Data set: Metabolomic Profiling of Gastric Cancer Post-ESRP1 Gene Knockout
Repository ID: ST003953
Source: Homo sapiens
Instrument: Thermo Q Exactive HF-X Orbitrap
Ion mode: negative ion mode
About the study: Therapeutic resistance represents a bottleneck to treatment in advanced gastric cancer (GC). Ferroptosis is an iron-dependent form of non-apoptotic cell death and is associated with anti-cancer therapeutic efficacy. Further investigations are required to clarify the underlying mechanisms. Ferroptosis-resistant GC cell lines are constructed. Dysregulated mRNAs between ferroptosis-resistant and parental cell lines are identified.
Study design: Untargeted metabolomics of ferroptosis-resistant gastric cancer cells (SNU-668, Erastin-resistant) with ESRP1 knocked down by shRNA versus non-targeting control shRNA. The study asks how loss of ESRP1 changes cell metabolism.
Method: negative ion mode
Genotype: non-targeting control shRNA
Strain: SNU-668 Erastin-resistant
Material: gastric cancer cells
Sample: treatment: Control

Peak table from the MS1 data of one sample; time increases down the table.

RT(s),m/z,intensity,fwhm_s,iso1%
394,340.736,3.8e5,19,-
394,185.865,3.6e5,13,-
394,779.517,3.5e5,5,-
394,501.643,3.4e5,9,-
394,192.958,3.3e5,5,-
394,304.743,3.3e5,5,-
394,270.798,1.6e6,13,-
394,293.823,1.6e6,8,-
394,842.546,9.6e5,5,-
394,369.752,9.1e5,10,-
394,558.332,8.7e5,4,-
394,843.549,8.4e5,5,56
394,195.800,4.9e5,12,-
394,476.621,4.9e5,10,-
394,385.726,4.8e5,8,-
394,418.663,4.5e5,12,-
394,324.762,4.4e5,14,-
394,351.781,4.4e5,13,-
394,340.810,4.1e5,7,-
394,487.666,3.8e5,3,-
394,804.531,3.4e5,4,-
394,315.788,3.1e5,5,-
394,172.867,3.0e5,7,-
394,545.624,2.9e5,2,-
394,180.899,2.8e5,6,-
395,129.975,3.6e6,14,-
395,508.340,7.0e5,4,-
395,146.958,5.1e5,5,-
395,568.361,4.7e5,3,-
395,601.325,3.8e5,6,-
395,411.736,3.4e5,6,-
395,394.774,3.3e5,9,-
395,560.330,3.3e5,3,-
395,352.789,3.1e5,10,-
395,454.729,3.0e5,10,-
395,585.351,2.8e5,2,-
395,104.953,3.3e6,19,-
395,146.972,5.8e5,4,-
395,289.902,3.3e5,3,-
396,203.844,5.4e5,11,-
396,146.958,4.0e5,6,-
396,158.984,3.7e5,4,-
396,407.256,2.8e5,5,-
397,764.555,1.5e6,6,48
397,795.494,4.9e5,5,-
397,879.508,3.1e5,9,-
397,218.965,3.0e5,19,-
398,473.281,1.6e6,10,35
398,743.542,6.5e5,7,-
398,850.489,5.6e5,8,-
398,197.797,5.5e5,6,-
398,479.223,4.6e5,3,-
398,802.560,2.9e6,8,54
398,747.565,2.7e6,6,42
398,819.550,2.2e6,12,-
398,739.534,2.1e6,6,34
398,687.544,2.1e6,7,44
398,738.539,2.1e6,7,-
398,444.105,1.1e6,3,-
398,446.102,8.8e5,3,22
398,402.163,6.4e5,2,-
398,822.513,3.4e5,7,-
398,96.968,3.1e5,10,-
399,852.488,5.4e5,9,52
399,877.507,4.3e5,11,-
399,860.519,3.7e5,6,-
399,797.493,3.4e5,7,-
399,374.221,3.3e6,9,21
399,401.240,1.6e6,11,-
399,489.302,6.3e5,9,35
399,158.967,5.5e5,14,-
399,744.552,4.2e5,7,-
400,192.066,5.1e5,6,-
400,261.137,4.4e5,21,-
400,878.507,4.3e5,12,-
400,824.473,3.4e5,14,-
400,125.000,2.9e5,12,-
400,689.551,2.8e5,3,-
400,766.515,3.2e6,9,50
400,742.538,1.1e6,9,-
400,197.797,6.1e5,7,-
400,851.492,5.6e5,8,-
400,145.050,3.7e5,50,-
400,830.584,2.8e5,5,-
400,776.544,2.0e6,8,43
400,820.550,1.2e6,10,-
401,717.526,3.7e5,10,-
402,829.579,6.4e5,9,-
402,769.516,5.7e5,8,-
402,768.554,4.5e5,10,39
402,876.503,3.4e5,9,-
402,199.815,3.3e5,5,-
402,195.821,3.3e5,6,-
402,716.523,8.5e5,10,-
402,165.018,7.0e5,15,-
402,119.906,2.9e5,16,-
402,115.924,2.8e5,5,-
403,514.323,1.8e6,10,24
403,487.305,1.7e6,9,32
403,202.108,6.8e5,4,-
403,236.092,4.1e5,4,-
403,117.018,3.8e5,40,-
403,129.975,3.7e6,3,-
403,117.928,2.2e6,5,-
403,828.575,1.1e6,8,-
403,190.054,5.7e5,11,-
403,611.310,3.8e5,15,-
403,199.855,3.6e5,19,-
403,213.889,3.0e5,8,-
403,402.243,2.8e5,8,-
404,818.546,1.9e6,9,-
404,845.566,7.4e5,11,45
404,740.499,5.2e5,8,62
404,498.227,3.2e5,7,-
404,75.008,3.1e5,32,-
404,329.233,3.1e5,12,-
404,750.528,3.4e5,8,-
405,182.988,6.8e5,14,-
405,303.145,4.4e5,15,-
405,173.081,2.9e5,12,-
405,221.081,2.6e6,9,-
405,183.834,1.1e6,32,-
405,170.943,4.5e5,13,-
405,146.982,2.8e5,5,-
406,146.958,5.5e5,8,-
406,742.500,3.0e5,8,-
407,209.094,5.4e5,35,-
407,197.796,4.1e5,7,-
407,165.978,4.0e5,16,-
407,341.179,3.1e5,21,-
407,173.925,2.8e5,19,-
407,146.958,6.6e5,7,-
407,222.085,4.3e5,10,-
407,82.978,3.0e5,5,-
407,410.748,3.0e5,5,-
407,201.113,2.9e5,16,-
408,146.972,6.2e5,21,-
408,158.982,5.1e5,10,-
408,131.034,3.6e5,35,-
409,119.969,4.6e5,31,-
409,447.281,3.3e5,10,-
410,159.013,1.3e6,21,-
410,465.303,6.5e5,11,-
410,164.937,2.8e5,9,-
410,115.896,1.1e6,14,-
410,158.967,6.9e5,8,-
410,170.870,2.9e5,14,-
411,134.896,9.8e5,3,-
411,158.982,5.9e5,11,-
411,885.548,3.8e5,11,-
411,134.900,3.1e5,4,-
411,132.867,3.3e6,14,-
411,86.006,5.2e5,23,-
411,157.983,3.1e5,18,-
412,82.985,2.9e5,24,-
412,135.920,3.5e6,24,-
412,187.978,4.3e5,24,-
412,171.065,3.3e5,27,-
412,180.972,2.8e5,11,-
413,179.840,3.2e6,33,-
413,128.959,1.7e6,39,-
413,115.897,1.2e6,36,-
413,118.923,8.8e5,24,-
413,179.892,8.5e5,8,-
413,119.921,6.5e5,35,-
413,158.969,6.0e5,2,-
413,115.915,5.0e5,9,-
413,115.913,5.0e5,6,-
413,134.888,3.2e5,5,-
413,134.046,3.1e5,14,-
413,197.022,1.4e6,56,-
413,119.970,5.6e5,50,-
413,116.951,3.4e5,36,-
413,99.019,3.2e5,43,-
414,158.967,7.4e5,10,-
414,97.930,6.1e5,25,-
415,126.030,6.6e5,40,-
415,119.907,3.4e5,12,-
415,483.672,2.9e5,15,-
415,170.863,2.8e5,4,-
415,115.925,5.1e5,23,-
415,115.924,3.8e5,4,-
415,134.900,3.4e5,5,-
415,135.902,3.0e5,4,-
416,100.925,1.3e6,35,-
416,720.496,8.4e5,3,39
416,734.533,6.5e5,2,-
416,311.974,3.6e5,45,-
416,158.985,2.9e5,9,-
416,132.899,2.8e6,18,-
416,146.972,7.7e5,10,-
416,544.448,4.1e5,2,-
416,543.626,3.7e5,8,-
416,619.556,3.2e5,3,-
416,173.081,2.9e5,6,-
416,144.066,2.9e5,12,-
416,134.927,2.8e5,22,-
416,398.694,2.8e5,4,-
417,116.905,3.5e5,30,-
417,94.907,3.3e5,27,-
